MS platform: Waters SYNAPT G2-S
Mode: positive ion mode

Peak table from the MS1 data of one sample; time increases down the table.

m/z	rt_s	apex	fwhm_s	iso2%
247.057	407	5.7e2	5	-
302.086	407	5.7e2	9	-
230.114	408	1.5e3	18	-
176.092	408	1.1e3	5	-
271.061	408	6.6e2	10	-
138.055	408	6.4e2	35	-
185.129	408	5.7e2	12	-
182.081	409	1.3e3	7	-
254.102	409	9.3e2	15	-
428.192	409	7.1e2	4	-
245.150	409	6.3e2	12	-
296.162	409	5.6e2	12	-
311.160	410	1.6e3	7	-
305.160	410	1.3e3	6	-
246.108	410	5.2e2	4	-
448.060	411	2.4e3	5	-
154.050	411	2.2e3	5	-
283.129	411	1.6e3	6	-
432.086	411	1.5e3	5	-
335.073	411	1.3e3	4	-
410.103	411	1.0e3	6	-
182.093	411	8.0e2	14	-
338.171	411	7.3e2	7	-
177.131	411	6.7e2	6	-
268.300	411	6.7e2	18	-
219.046	411	6.2e2	7	-
306.164	411	5.0e2	6	-
491.098	412	2.0e3	20	-
341.170	412	1.4e3	8	-
291.104	413	1.6e3	5	-
422.101	413	1.6e3	20	-
307.079	413	1.4e3	8	-
224.128	413	1.2e3	6	-
175.119	413	1.0e3	16	-
342.191	413	8.2e2	6	-
289.140	413	7.9e2	6	-
100.075	413	5.7e2	14	-
158.081	414	2.3e3	17	-
116.071	414	1.5e3	34	-
120.081	414	1.1e3	6	-
362.216	414	8.4e2	8	-
314.085	414	6.9e2	11	-
278.102	414	5.2e2	6	-
200.103	415	2.5e3	17	-
157.097	415	1.4e3	17	-
291.145	415	9.5e2	16	-
158.093	415	7.9e2	12	-
260.094	415	7.1e2	17	-
113.071	415	6.7e2	15	-
166.053	416	1.5e3	19	-
115.087	416	6.6e2	18	-
149.026	418	2.4e3	11	-
343.159	418	6.0e2	27	-
171.065	419	2.6e3	7	-
547.104	419	2.1e3	5	-
531.131	419	1.6e3	5	-
347.097	419	1.4e3	6	-
243.065	419	7.8e2	6	-
271.061	419	6.4e2	6	-
333.118	419	6.2e2	9	-
281.113	420	1.2e3	9	-
235.108	420	8.4e2	11	-
311.075	420	6.3e2	9	-
341.047	420	6.2e2	7	-
351.103	420	5.7e2	20	-
453.143	421	2.4e3	20	-
275.069	421	1.9e3	20	-
519.114	421	1.8e3	20	-
169.061	421	8.9e2	18	-
378.111	421	6.7e2	10	-
182.083	421	5.5e2	10	-
244.117	421	5.0e2	6	-
132.102	422	7.5e2	18	-
174.077	422	5.9e2	6	-
238.071	422	5.2e2	8	-
311.122	423	7.1e2	8	-
327.095	423	5.4e2	8	-
117.055	423	4.9e2	4	-
130.050	424	2.7e3	16	-
296.066	424	2.2e3	19	-
280.092	424	1.8e3	7	-
173.092	424	1.7e3	39	-
497.133	425	1.9e3	19	-
475.125	425	1.7e3	18	-
189.033	425	1.2e3	20	-
302.087	425	1.1e3	6	-
147.077	425	8.0e2	9	-
610.319	426	1.0e3	14	-
140.107	426	8.0e2	16	-
162.055	426	6.5e2	11	-
236.058	426	5.0e2	8	-
187.108	427	2.3e3	19	-
379.120	427	2.0e3	17	-
395.095	427	1.3e3	15	-
141.103	427	8.6e2	8	-
302.182	427	8.1e2	12	-
260.114	427	6.9e2	18	-
332.206	427	6.8e2	6	-
362.216	428	1.2e3	8	-
330.191	428	7.9e2	10	-
156.077	428	7.6e2	19	-
345.177	428	4.9e2	6	-
126.103	431	1.8e3	15	-
153.066	431	6.8e2	11	-
232.082	431	5.8e2	15	-
346.122	431	5.6e2	12	-
318.165	431	5.3e2	17	-
175.082	431	5.0e2	14	-
229.130	432	2.5e3	9	-
326.171	432	2.5e3	6	-
168.066	432	2.4e3	8	-
109.076	432	2.2e3	11	-
233.149	432	1.4e3	11	-
626.311	432	1.3e3	5	-
332.095	432	1.3e3	15	-
128.071	432	1.2e3	20	-
191.103	432	1.2e3	19	-
114.066	432	1.0e3	18	-
348.069	432	9.0e2	16	-
192.033	432	5.2e2	4	-
137.059	432	4.9e2	7	-
296.160	433	2.4e3	9	-
247.129	433	1.7e3	6	-
110.071	433	1.3e3	12	-
201.123	433	1.2e3	17	-
210.075	433	1.1e3	5	-
133.061	433	6.7e2	14	-
132.011	433	6.7e2	6	-
227.111	433	5.2e2	9	-
244.118	433	5.2e2	10	-
416.155	433	5.1e2	13	-
317.161	434	2.1e3	16	-
127.039	434	1.9e3	21	-
393.169	434	1.7e3	5	-
126.055	434	1.5e3	10	-
342.139	434	1.5e3	19	-
256.081	434	1.1e3	9	-
162.076	434	6.5e2	21	-
190.121	434	5.2e2	14	-
175.145	435	9.8e2	8	-
227.091	435	9.8e2	7	-
239.139	435	9.3e2	6	-
138.022	435	8.0e2	7	-
134.097	435	6.8e2	7	-
127.087	435	5.8e2	14	-
459.089	435	5.8e2	7	-
199.144	435	5.2e2	9	-
360.149	436	1.8e3	18	-
324.129	436	9.7e2	15	-
236.059	436	6.4e2	7	-
167.071	436	6.0e2	11	-
184.074	437	2.4e3	10	-
346.126	437	6.4e2	9	-
524.236	438	2.3e3	6	-
305.089	438	1.5e3	7	-
289.116	438	1.2e3	8	-
267.663	438	9.7e2	3	-
267.709	438	8.0e2	6	-
272.044	438	6.4e2	5	-
267.585	438	6.4e2	9	-
121.028	438	6.1e2	16	-
267.625	439	1.0e3	15	-
379.122	439	7.8e2	10	-
738.376	439	6.5e2	9	-
324.105	439	6.4e2	15	-
109.029	439	5.3e2	22	-
235.056	439	5.1e2	21	-
438.197	439	5.1e2	28	-
292.102	440	1.4e3	17	-
267.612	440	8.9e2	4	-
267.690	440	8.5e2	15	-
267.644	440	7.9e2	14	-
214.071	440	5.5e2	9	-
180.087	440	5.1e2	19	-
167.034	442	9.8e2	10	-
330.191	442	8.9e2	5	-
197.081	442	7.7e2	7	-
267.680	442	7.6e2	7	-
137.060	442	7.4e2	5	-
289.091	442	7.1e2	17	-
196.060	442	6.8e2	11	-
197.044	442	6.3e2	12	-
179.070	442	4.8e2	8	-
331.161	443	9.6e2	5	-
147.113	443	5.5e2	15	-
297.111	443	4.8e2	7	-
171.113	444	8.9e2	7	-
761.219	444	5.1e2	30	-
393.169	445	1.8e3	6	-
239.139	445	9.4e2	5	-
134.097	445	7.5e2	5	-
312.162	445	6.1e2	7	-
456.206	445	5.2e2	19	-
626.313	446	2.3e3	8	-
377.145	446	1.2e3	7	-
267.604	446	7.0e2	11	-
267.634	446	5.3e2	8	-
267.339	446	4.8e2	13	-
128.107	447	7.3e2	17	-
221.128	447	4.8e2	9	-
